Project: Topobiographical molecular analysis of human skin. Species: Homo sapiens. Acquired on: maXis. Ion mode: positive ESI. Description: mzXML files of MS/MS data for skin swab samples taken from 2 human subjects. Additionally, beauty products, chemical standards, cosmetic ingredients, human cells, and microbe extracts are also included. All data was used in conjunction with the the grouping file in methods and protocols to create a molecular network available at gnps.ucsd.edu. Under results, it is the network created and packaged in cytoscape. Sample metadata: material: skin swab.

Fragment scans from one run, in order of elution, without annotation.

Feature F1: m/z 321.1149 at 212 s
95.088 <78>,
123.086 <89>,
125.094 <70>,
149.063 <74>,
151.073 <78>,
171.103 <78>,
202.086 <82>,
204.063 <93>,
204.100 <85>,
227.084 <78>,
229.162 <82>,
234.094 <100>,
236.093 <96>,
243.141 <74>,
248.092 <82>,
248.167 <78>,
259.132 <74>,
266.026 <78>,
267.123 <74>,
276.173 <74>,
305.162 <82>,
319.189 <74>

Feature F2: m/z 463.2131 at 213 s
107.046 <100>,
131.047 <29>,
144.055 <15>,
145.060 <20>,
147.079 <15>,
159.076 <15>,
173.058 <47>,
183.076 <14>,
187.108 <17>,
189.126 <20>,
283.166 <58>,
284.173 <25>,
285.174 <15>,
307.168 <81>,
308.169 <44>,
317.107 <25>,
331.164 <26>,
349.179 <70>,
350.181 <21>,
373.173 <16>,
391.186 <40>,
409.196 <29>

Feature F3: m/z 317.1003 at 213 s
105.032 <26>,
106.035 <7>,
107.047 <10>,
124.992 <5>,
125.010 <5>,
149.058 <100>,
150.060 <23>,
158.996 <7>,
177.089 <25>,
178.090 <6>,
185.037 <5>,
194.036 <5>,
197.117 <5>,
221.081 <5>,
242.072 <5>,
249.075 <5>,
273.106 <6>,
281.136 <7>,
284.177 <9>,
291.040 <8>,
296.103 <7>,
315.167 <7>

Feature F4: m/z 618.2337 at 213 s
107.086 <28>,
131.049 <29>,
137.057 <39>,
154.071 <24>,
181.043 <38>,
261.155 <29>,
308.087 <26>,
317.113 <31>,
319.049 <27>,
321.108 <43>,
331.107 <28>,
334.190 <26>,
337.104 <100>,
339.224 <26>,
357.152 <32>,
426.186 <27>,
459.943 <36>,
475.274 <27>,
524.662 <26>,
530.159 <26>,
535.179 <26>,
567.323 <26>

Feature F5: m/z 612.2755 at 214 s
107.046 <42>,
115.038 <15>,
131.084 <10>,
133.047 <14>,
193.032 <9>,
245.132 <10>,
259.075 <13>,
267.158 <12>,
283.165 <100>,
284.175 <21>,
285.180 <9>,
295.100 <24>,
301.178 <13>,
303.075 <9>,
303.151 <10>,
307.165 <48>,
308.169 <15>,
337.107 <9>,
349.175 <17>,
365.128 <12>,
379.189 <10>,
448.263 <9>

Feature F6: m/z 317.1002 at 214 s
103.053 <5>,
105.033 <19>,
106.034 <12>,
125.059 <5>,
148.869 <5>,
149.058 <100>,
150.062 <16>,
177.089 <25>,
178.088 <4>,
223.131 <5>,
225.164 <6>,
230.017 <5>,
242.079 <5>,
245.148 <5>,
251.085 <5>,
267.045 <5>,
281.218 <5>,
283.200 <5>,
284.180 <5>,
299.121 <5>,
307.016 <5>,
315.178 <7>

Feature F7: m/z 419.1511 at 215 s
115.052 <15>,
145.064 <17>,
155.059 <8>,
156.056 <17>,
167.067 <22>,
173.058 <12>,
190.059 <20>,
205.085 <100>,
206.087 <13>,
217.084 <44>,
218.083 <16>,
221.054 <8>,
235.094 <45>,
247.094 <13>,
265.104 <29>,
266.109 <10>,
330.109 <13>,
331.114 <15>,
383.146 <21>,
384.150 <9>,
401.158 <28>,
417.185 <12>

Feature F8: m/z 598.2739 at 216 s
116.062 <10>,
119.086 <11>,
124.999 <27>,
125.097 <15>,
133.094 <11>,
141.066 <11>,
165.133 <12>,
184.072 <100>,
223.125 <11>,
227.147 <10>,
261.100 <10>,
283.082 <13>,
285.143 <11>,
307.149 <11>,
311.106 <10>,
340.151 <13>,
341.146 <12>,
359.131 <14>,
407.053 <15>,
479.031 <12>,
505.553 <11>,
595.327 <19>

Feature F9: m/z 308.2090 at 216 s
94.067 <29>,
108.076 <25>,
111.045 <47>,
119.045 <26>,
122.058 <100>,
123.077 <25>,
135.116 <34>,
136.075 <49>,
138.083 <27>,
150.087 <35>,
155.060 <26>,
169.047 <25>,
188.060 <29>,
200.001 <25>,
203.090 <27>,
234.082 <28>,
244.125 <26>,
250.154 <25>,
289.060 <26>,
290.153 <28>,
290.207 <35>,
291.190 <42>

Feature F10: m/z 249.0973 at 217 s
91.056 <88>,
97.068 <84>,
131.084 <80>,
150.094 <84>,
160.124 <88>,
161.090 <88>,
191.054 <80>,
193.123 <88>,
206.125 <80>,
228.094 <80>,
229.080 <80>,
234.188 <88>,
241.084 <100>,
244.989 <84>

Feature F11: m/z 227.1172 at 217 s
105.031 <12>,
107.047 <11>,
107.082 <18>,
109.099 <8>,
121.100 <11>,
135.114 <40>,
136.116 <13>,
145.101 <17>,
145.923 <11>,
146.099 <10>,
149.057 <36>,
149.137 <9>,
151.111 <9>,
155.102 <7>,
163.109 <100>,
164.113 <21>,
173.100 <11>,
181.120 <42>,
191.105 <9>,
207.059 <7>,
209.115 <51>,
209.149 <12>

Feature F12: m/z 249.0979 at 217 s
125.016 <77>,
139.076 <77>,
164.116 <73>,
175.148 <96>,
203.079 <77>,
214.174 <100>,
220.098 <73>,
227.045 <77>,
233.194 <73>,
242.048 <85>,
247.125 <81>

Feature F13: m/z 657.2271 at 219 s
95.084 <4>,
107.047 <8>,
131.081 <5>,
137.058 <4>,
149.057 <7>,
155.078 <4>,
157.065 <6>,
181.046 <100>,
182.049 <10>,
199.058 <12>,
207.102 <4>,
241.070 <4>,
283.077 <4>,
293.175 <4>,
297.145 <4>,
301.087 <4>,
321.144 <9>,
322.148 <4>,
343.100 <39>,
344.105 <6>,
505.155 <5>,
560.506 <4>

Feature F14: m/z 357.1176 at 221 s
95.049 <6>,
105.032 <43>,
137.057 <5>,
138.041 <7>,
149.058 <6>,
159.116 <6>,
163.073 <100>,
165.128 <5>,
175.077 <7>,
185.119 <6>,
192.086 <6>,
231.110 <6>,
272.108 <7>,
274.718 <6>,
289.087 <6>,
295.040 <6>,
307.093 <26>,
325.197 <6>,
339.123 <11>,
340.133 <6>,
342.156 <6>,
355.275 <17>

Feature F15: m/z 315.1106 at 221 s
102.089 <4>,
105.032 <38>,
105.067 <8>,
106.033 <8>,
106.050 <4>,
149.057 <100>,
149.097 <4>,
150.062 <16>,
151.068 <4>,
166.075 <5>,
177.090 <22>,
178.094 <7>,
209.117 <4>,
225.054 <4>,
229.104 <4>,
235.120 <5>,
263.162 <7>,
267.061 <5>,
277.177 <5>,
281.167 <7>,
304.107 <4>,
313.161 <20>

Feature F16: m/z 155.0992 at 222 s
91.052 <12>,
93.034 <12>,
93.066 <12>,
95.048 <10>,
95.084 <41>,
96.087 <20>,
97.064 <14>,
97.965 <9>,
99.043 <16>,
101.058 <9>,
107.084 <13>,
109.099 <100>,
113.059 <29>,
113.960 <12>,
115.036 <10>,
116.974 <16>,
119.086 <20>,
127.110 <26>,
128.114 <17>,
137.094 <59>,
142.058 <16>,
153.125 <16>

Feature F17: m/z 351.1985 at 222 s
105.032 <38>,
105.069 <19>,
109.058 <21>,
123.044 <22>,
123.116 <19>,
125.096 <24>,
152.042 <20>,
165.123 <20>,
179.069 <20>,
227.072 <19>,
227.123 <19>,
283.072 <20>,
294.924 <27>,
299.125 <23>,
299.196 <22>,
330.045 <21>,
333.082 <24>,
333.202 <21>,
335.183 <33>,
341.164 <21>,
349.163 <30>,
349.199 <100>

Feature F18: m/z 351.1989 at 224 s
123.046 <14>,
145.094 <12>,
177.066 <15>,
183.143 <16>,
189.165 <14>,
193.085 <12>,
197.086 <12>,
201.106 <16>,
211.134 <41>,
216.935 <14>,
229.065 <20>,
231.107 <15>,
245.023 <12>,
260.162 <12>,
286.080 <13>,
286.894 <15>,
312.172 <14>,
333.204 <19>,
335.220 <14>,
337.135 <24>,
349.161 <39>,
349.196 <100>

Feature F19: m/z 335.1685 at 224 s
105.030 <100>,
106.033 <26>,
129.059 <27>,
138.095 <25>,
149.057 <57>,
150.062 <62>,
151.036 <27>,
151.061 <30>,
151.097 <28>,
154.059 <28>,
165.095 <25>,
181.091 <25>,
183.090 <31>,
189.132 <33>,
198.185 <25>,
199.985 <30>,
201.106 <36>,
251.120 <25>,
252.100 <25>,
297.082 <28>,
333.168 <48>,
333.241 <28>

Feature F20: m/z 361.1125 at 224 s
99.042 <4>,
104.969 <5>,
105.032 <28>,
106.035 <7>,
133.065 <4>,
134.032 <4>,
141.064 <4>,
160.993 <4>,
163.074 <100>,
164.077 <15>,
169.083 <4>,
177.089 <5>,
181.043 <4>,
184.151 <4>,
185.056 <5>,
192.091 <5>,
217.096 <4>,
227.069 <4>,
291.102 <4>,
329.098 <6>,
333.128 <6>,
359.119 <26>

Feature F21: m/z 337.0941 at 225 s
95.086 <13>,
109.060 <10>,
133.101 <13>,
143.035 <10>,
151.068 <21>,
151.115 <11>,
165.085 <11>,
168.053 <11>,
179.071 <13>,
189.127 <13>,
203.141 <11>,
255.159 <10>,
275.199 <11>,
279.118 <12>,
309.977 <11>,
317.175 <8>,
319.177 <11>,
319.212 <10>,
319.294 <11>,
331.205 <10>,
335.181 <100>

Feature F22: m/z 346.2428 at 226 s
105.032 <35>,
109.101 <9>,
149.092 <16>,
155.105 <15>,
163.074 <39>,
164.077 <27>,
165.079 <10>,
169.119 <7>,
183.139 <7>,
189.122 <9>,
193.158 <15>,
211.167 <55>,
212.168 <7>,
215.180 <6>,
233.184 <11>,
275.199 <19>,
276.202 <10>,
291.191 <11>,
293.208 <45>,
294.214 <8>,
311.221 <100>,
312.223 <23>

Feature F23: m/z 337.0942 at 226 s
95.086 <11>,
137.094 <9>,
140.048 <11>,
145.106 <10>,
165.123 <12>,
169.117 <11>,
185.094 <10>,
195.057 <10>,
235.132 <10>,
245.138 <11>,
249.045 <10>,
308.222 <10>,
335.180 <100>

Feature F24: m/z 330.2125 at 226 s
103.053 <5>,
105.033 <36>,
111.115 <5>,
115.006 <5>,
121.100 <5>,
123.039 <5>,
129.070 <6>,
135.093 <5>,
142.081 <5>,
149.058 <100>,
150.058 <5>,
182.163 <5>,
193.049 <5>,
209.115 <17>,
235.129 <6>,
237.050 <5>,
248.010 <5>,
277.172 <6>,
295.190 <13>,
296.188 <6>,
297.144 <6>,
299.098 <7>

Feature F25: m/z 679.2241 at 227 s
98.054 <3>,
105.068 <5>,
157.101 <3>,
192.078 <3>,
199.104 <4>,
265.140 <4>,
292.321 <3>,
299.854 <4>,
331.201 <4>,
335.183 <4>,
337.103 <56>,
338.107 <16>,
351.204 <4>,
365.133 <100>,
366.136 <31>,
367.139 <10>,
376.206 <4>,
510.280 <3>,
529.289 <4>,
538.085 <3>,
638.186 <4>,
664.381 <4>

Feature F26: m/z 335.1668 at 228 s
95.080 <20>,
101.057 <24>,
105.031 <55>,
133.083 <20>,
147.118 <18>,
149.058 <100>,
150.060 <96>,
151.062 <29>,
164.985 <20>,
165.087 <20>,
172.135 <21>,
191.101 <18>,
202.103 <18>,
243.147 <21>,
247.138 <21>,
265.083 <21>,
294.951 <20>,
299.142 <19>,
301.250 <24>,
333.099 <30>,
333.161 <28>,
333.204 <44>

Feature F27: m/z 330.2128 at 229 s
105.033 <34>,
111.080 <6>,
116.062 <6>,
125.063 <7>,
137.094 <7>,
149.058 <100>,
150.060 <11>,
153.090 <6>,
166.072 <6>,
171.080 <6>,
191.103 <6>,
193.126 <8>,
209.116 <21>,
210.149 <6>,
215.167 <7>,
259.160 <6>,
269.171 <6>,
273.750 <6>,
277.181 <8>,
295.190 <27>,
296.190 <17>,
305.086 <6>

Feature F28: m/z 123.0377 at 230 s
104.955 <19>,
105.031 <100>,
105.067 <15>,
106.035 <35>

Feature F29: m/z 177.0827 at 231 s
105.032 <100>,
105.054 <3>,
105.071 <3>,
106.035 <13>,
110.065 <2>,
115.008 <2>,
123.043 <31>,
124.047 <2>,
129.023 <2>,
133.104 <2>,
147.036 <3>,
147.128 <2>,
156.059 <4>,
159.109 <2>,
165.040 <7>,
175.154 <6>

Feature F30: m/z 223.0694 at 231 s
105.032 <100>,
114.985 <17>,
120.087 <18>,
133.099 <21>,
137.120 <22>,
157.104 <23>,
160.991 <53>,
161.988 <29>,
163.001 <17>,
177.876 <20>,
178.999 <65>,
181.120 <19>,
189.157 <18>,
196.050 <31>,
197.010 <29>,
203.036 <19>,
205.057 <21>,
205.114 <26>,
214.068 <22>,
215.022 <53>,
215.080 <21>,
216.023 <18>

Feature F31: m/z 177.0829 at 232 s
89.032 <8>,
103.053 <7>,
105.032 <100>,
106.035 <18>,
106.911 <8>,
117.002 <7>,
123.042 <45>,
129.020 <13>,
129.068 <7>,
133.104 <7>,
141.092 <11>,
145.027 <10>,
147.029 <26>,
156.051 <10>,
165.046 <10>,
167.052 <8>,
170.045 <6>,
175.147 <21>

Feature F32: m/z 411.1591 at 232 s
105.032 <3>,
160.990 <3>,
179.000 <3>,
181.057 <3>,
197.012 <3>,
201.033 <2>,
217.082 <100>,
218.084 <18>,
223.078 <17>,
224.080 <3>,
225.074 <3>,
225.146 <2>,
232.083 <5>,
235.093 <2>,
287.045 <3>,
305.058 <4>,
311.123 <8>,
312.124 <3>,
373.220 <2>,
374.224 <4>,
409.254 <4>,
411.160 <12>

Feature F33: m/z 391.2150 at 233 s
91.058 <9>,
149.021 <10>,
157.083 <21>,
164.085 <9>,
171.100 <22>,
189.108 <13>,
195.101 <12>,
213.109 <23>,
217.140 <11>,
227.129 <25>,
231.121 <22>,
245.135 <32>,
246.145 <10>,
247.138 <12>,
251.046 <12>,
283.125 <10>,
336.217 <11>,
355.210 <34>,
371.199 <12>,
373.218 <100>,
374.225 <24>,
389.187 <10>

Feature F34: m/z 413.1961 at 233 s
105.030 <10>,
116.985 <12>,
121.019 <17>,
171.031 <10>,
177.095 <11>,
181.046 <11>,
191.068 <10>,
192.086 <10>,
217.082 <100>,
217.117 <12>,
245.088 <10>,
252.173 <10>,
262.088 <10>,
296.091 <12>,
306.160 <11>,
317.111 <11>,
326.105 <11>,
350.101 <12>,
397.220 <15>,
410.260 <12>,
411.165 <25>,
411.197 <21>

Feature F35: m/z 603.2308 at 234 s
99.044 <2>,
105.031 <2>,
107.086 <2>,
133.090 <3>,
137.080 <2>,
152.103 <2>,
167.104 <3>,
230.117 <3>,
261.108 <20>,
272.167 <2>,
278.215 <2>,
362.137 <2>,
363.171 <4>,
365.134 <100>,
366.136 <26>,
367.143 <5>,
376.182 <3>,
403.739 <2>,
409.162 <3>,
465.001 <3>,
518.808 <2>,
581.652 <3>

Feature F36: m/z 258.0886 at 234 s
101.054 <5>,
105.032 <49>,
113.093 <5>,
123.041 <6>,
139.071 <5>,
143.033 <5>,
151.126 <5>,
163.073 <100>,
164.077 <16>,
188.065 <4>,
201.103 <4>,
206.162 <4>,
209.064 <4>,
215.027 <5>,
217.082 <19>,
217.108 <5>,
221.164 <5>,
236.086 <10>,
237.096 <5>,
239.124 <36>,
240.129 <18>,
241.143 <5>

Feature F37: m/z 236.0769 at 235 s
105.032 <49>,
107.084 <3>,
123.044 <3>,
133.101 <3>,
163.073 <100>,
178.997 <5>,
180.001 <3>,
189.162 <3>,
193.912 <3>,
197.010 <4>,
201.016 <3>,
212.142 <3>,
216.061 <3>,
217.082 <7>,
217.149 <4>,
221.152 <3>,
223.077 <9>,
223.211 <4>,
225.093 <3>,
232.083 <10>,
233.079 <3>,
234.085 <7>

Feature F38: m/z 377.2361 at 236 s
105.035 <8>,
125.095 <22>,
126.095 <10>,
143.105 <19>,
149.056 <31>,
185.078 <9>,
217.142 <66>,
222.093 <9>,
227.180 <9>,
230.077 <9>,
248.064 <9>,
267.188 <11>,
281.091 <10>,
291.190 <10>,
309.113 <8>,
323.185 <8>,
337.063 <10>,
358.092 <8>,
359.240 <100>,
360.242 <20>,
362.241 <9>,
375.185 <13>

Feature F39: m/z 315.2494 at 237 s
104.994 <6>,
105.032 <67>,
130.079 <6>,
149.058 <100>,
150.062 <19>,
159.076 <5>,
161.096 <6>,
175.119 <6>,
177.088 <36>,
178.097 <7>,
195.132 <9>,
212.199 <57>,
213.203 <8>,
219.066 <6>,
221.078 <6>,
221.108 <7>,
228.085 <6>,
263.160 <7>,
280.152 <6>,
298.238 <6>,
299.084 <6>,
313.157 <21>

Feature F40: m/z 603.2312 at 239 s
112.087 <2>,
117.069 <3>,
133.062 <2>,
197.039 <2>,
198.019 <3>,
228.094 <2>,
237.093 <2>,
261.109 <25>,
262.108 <4>,
273.083 <2>,
363.177 <3>,
365.134 <100>,
366.137 <24>,
367.103 <5>,
367.138 <7>,
385.113 <3>,
427.274 <2>,
460.024 <3>,
483.186 <2>,
488.656 <2>,
505.061 <2>,
537.716 <2>

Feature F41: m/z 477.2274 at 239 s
105.032 <42>,
106.034 <3>,
117.086 <1>,
123.044 <2>,
135.111 <2>,
162.860 <1>,
163.035 <2>,
163.073 <100>,
164.077 <12>,
181.086 <2>,
221.037 <1>,
225.140 <1>,
239.126 <33>,
240.130 <7>,
258.102 <2>,
261.108 <5>,
262.110 <3>,
296.165 <1>,
333.056 <1>,
357.115 <2>,
359.659 <2>,
459.258 <2>

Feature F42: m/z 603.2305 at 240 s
101.059 <2>,
113.093 <2>,
131.086 <2>,
162.099 <2>,
193.978 <2>,
197.016 <2>,
199.135 <2>,
201.055 <2>,
205.081 <2>,
234.027 <2>,
261.109 <23>,
262.106 <5>,
307.075 <2>,
365.134 <100>,
366.136 <24>,
367.139 <3>,
383.103 <2>,
411.244 <2>,
432.071 <2>,
457.771 <2>,
481.139 <2>,
559.024 <2>

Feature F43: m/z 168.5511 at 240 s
96.995 <13>,
99.042 <42>,
101.022 <42>,
105.030 <61>,
105.066 <15>,
106.042 <18>,
107.083 <91>,
109.065 <15>,
111.042 <100>,
115.051 <15>,
117.064 <13>,
123.077 <13>,
125.094 <47>,
125.986 <28>,
135.077 <19>,
139.040 <17>,
143.107 <18>,
145.018 <13>,
145.059 <19>,
153.091 <13>,
157.049 <15>,
166.055 <15>

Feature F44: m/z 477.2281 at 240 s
105.032 <51>,
106.034 <6>,
117.090 <5>,
163.073 <100>,
163.119 <4>,
164.077 <11>,
213.108 <9>,
239.127 <39>,
240.129 <6>,
249.068 <4>,
253.136 <4>,
259.116 <4>,
261.104 <15>,
262.123 <5>,
263.070 <4>,
283.085 <5>,
288.145 <4>,
327.223 <4>,
355.145 <4>,
425.256 <4>,
433.173 <6>,
457.233 <4>

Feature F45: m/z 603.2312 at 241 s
107.076 <2>,
141.054 <2>,
165.092 <2>,
189.135 <2>,
201.120 <2>,
208.136 <2>,
227.060 <2>,
259.094 <4>,
261.107 <18>,
262.112 <5>,
269.089 <2>,
313.167 <2>,
323.185 <2>,
339.162 <2>,
363.203 <3>,
365.133 <100>,
366.138 <22>,
367.143 <5>,
387.171 <3>,
401.130 <3>,
477.270 <2>,
569.015 <2>

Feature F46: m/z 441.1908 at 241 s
123.039 <64>,
147.113 <64>,
150.097 <67>,
161.126 <76>,
163.073 <73>,
170.072 <88>,
179.146 <64>,
184.103 <73>,
204.066 <64>,
211.986 <70>,
255.077 <67>,
269.122 <67>,
275.127 <67>,
276.960 <79>,
305.141 <67>,
329.063 <64>,
336.662 <82>,
345.659 <94>,
371.059 <64>,
421.246 <64>,
439.224 <100>,
439.289 <73>

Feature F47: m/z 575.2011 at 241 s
109.062 <4>,
197.055 <4>,
202.097 <4>,
209.133 <4>,
227.123 <5>,
232.048 <4>,
245.060 <4>,
261.106 <44>,
262.112 <12>,
268.160 <4>,
323.085 <4>,
335.192 <4>,
337.103 <100>,
338.105 <22>,
339.103 <7>,
358.083 <6>,
362.178 <4>,
365.132 <10>,
366.133 <8>,
387.244 <4>,
398.177 <5>,
408.113 <4>

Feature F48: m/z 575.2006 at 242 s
160.991 <3>,
177.055 <3>,
178.999 <5>,
220.039 <3>,
223.125 <3>,
261.107 <29>,
262.108 <6>,
295.086 <3>,
335.177 <4>,
337.101 <100>,
338.102 <12>,
339.112 <4>,
340.070 <5>,
340.107 <3>,
352.213 <3>,
358.079 <10>,
365.138 <12>,
384.187 <3>,
399.185 <3>,
419.111 <3>,
452.203 <3>,
541.323 <3>

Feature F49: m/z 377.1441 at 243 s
105.032 <4>,
141.113 <1>,
155.040 <1>,
160.990 <3>,
161.992 <2>,
173.050 <2>,
178.999 <6>,
191.054 <2>,
195.051 <1>,
197.010 <6>,
197.082 <4>,
200.078 <1>,
215.021 <3>,
219.032 <2>,
258.099 <100>,
259.101 <4>,
260.097 <3>,
277.071 <6>,
295.082 <9>,
296.086 <2>,
313.092 <2>,
319.043 <1>

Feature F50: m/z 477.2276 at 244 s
105.032 <31>,
106.034 <3>,
117.089 <15>,
118.093 <2>,
123.040 <3>,
125.098 <1>,
163.074 <100>,
164.076 <10>,
213.112 <1>,
231.116 <1>,
239.126 <78>,
240.127 <9>,
241.129 <1>,
245.138 <1>,
258.096 <2>

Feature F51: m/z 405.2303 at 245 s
105.067 <9>,
125.094 <10>,
163.075 <9>,
164.078 <8>,
171.100 <21>,
189.107 <17>,
190.110 <10>,
217.142 <78>,
218.144 <17>,
227.125 <41>,
228.126 <12>,
231.117 <13>,
245.136 <94>,
246.140 <18>,
258.101 <17>,
269.132 <11>,
313.201 <10>,
369.223 <24>,
370.229 <16>,
387.236 <100>,
388.240 <50>,
389.242 <11>

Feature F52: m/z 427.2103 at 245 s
113.055 <38>,
119.089 <34>,
123.041 <34>,
132.952 <34>,
157.017 <35>,
167.078 <43>,
211.091 <37>,
225.117 <32>,
236.090 <34>,
258.102 <41>,
262.113 <69>,
267.076 <41>,
269.200 <37>,
296.178 <34>,
310.116 <100>,
371.006 <35>,
395.279 <63>,
400.076 <34>,
402.091 <37>,
411.203 <40>,
425.231 <56>,
425.292 <34>

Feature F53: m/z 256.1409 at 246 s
103.073 <4>,
105.032 <19>,
106.040 <2>,
109.101 <2>,
115.051 <2>,
117.090 <6>,
134.099 <2>,
152.056 <2>,
160.990 <2>,
163.073 <100>,
164.077 <16>,
170.098 <3>,
173.154 <3>,
178.989 <2>,
195.101 <2>,
209.061 <3>,
209.081 <3>,
214.917 <2>,
215.021 <3>,
217.086 <4>,
220.124 <2>,
237.142 <2>

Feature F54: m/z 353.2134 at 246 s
95.082 <27>,
98.985 <19>,
109.101 <38>,
122.069 <21>,
133.023 <22>,
133.101 <21>,
201.061 <20>,
202.060 <24>,
202.128 <19>,
215.059 <23>,
224.092 <19>,
239.155 <25>,
258.099 <25>,
263.064 <22>,
277.202 <19>,
285.166 <19>,
291.187 <26>,
313.090 <24>,
321.208 <20>,
338.166 <29>,
338.196 <22>,
351.211 <100>

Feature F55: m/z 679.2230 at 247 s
107.045 <8>,
227.141 <6>,
233.120 <6>,
237.155 <6>,
291.160 <7>,
291.835 <7>,
299.158 <6>,
337.101 <48>,
337.190 <7>,
338.106 <25>,
339.111 <6>,
347.165 <6>,
349.199 <6>,
351.209 <10>,
353.224 <16>,
365.132 <100>,
366.137 <28>,
387.232 <7>,
402.425 <6>,
443.184 <10>,
505.942 <6>,
581.355 <9>

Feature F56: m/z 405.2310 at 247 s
105.029 <2>,
125.094 <3>,
143.104 <3>,
171.099 <11>,
172.104 <2>,
189.111 <5>,
199.133 <3>,
211.130 <2>,
217.141 <24>,
218.142 <3>,
227.125 <15>,
228.129 <5>,
245.135 <24>,
246.140 <8>,
295.190 <2>,
313.196 <6>,
369.224 <28>,
370.228 <3>,
387.235 <100>,
388.238 <15>,
389.237 <7>,
403.206 <2>

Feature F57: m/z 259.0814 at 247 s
105.028 <14>,
106.084 <13>,
127.108 <13>,
135.111 <17>,
141.090 <13>,
155.134 <13>,
163.073 <12>,
164.077 <13>,
167.145 <14>,
177.081 <14>,
186.099 <14>,
199.167 <100>,
200.171 <14>,
201.182 <13>,
207.105 <12>,
209.069 <16>,
215.018 <13>,
218.072 <12>,
236.084 <13>,
241.151 <16>,
246.007 <13>,
257.205 <13>

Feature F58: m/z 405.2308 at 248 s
125.094 <5>,
143.105 <6>,
149.097 <5>,
163.045 <7>,
169.092 <5>,
171.100 <15>,
189.107 <12>,
217.142 <23>,
227.126 <20>,
229.104 <7>,
229.141 <13>,
245.136 <34>,
246.139 <9>,
277.210 <9>,
313.198 <6>,
351.247 <6>,
369.224 <30>,
370.227 <10>,
387.236 <100>,
388.238 <23>,
389.237 <7>,
403.204 <10>

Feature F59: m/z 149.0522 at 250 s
105.032 <100>,
106.036 <11>,
112.973 <8>,
147.029 <9>

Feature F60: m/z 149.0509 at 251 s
95.049 <25>,
103.053 <31>,
105.031 <100>,
106.033 <70>,
107.068 <22>,
129.020 <24>
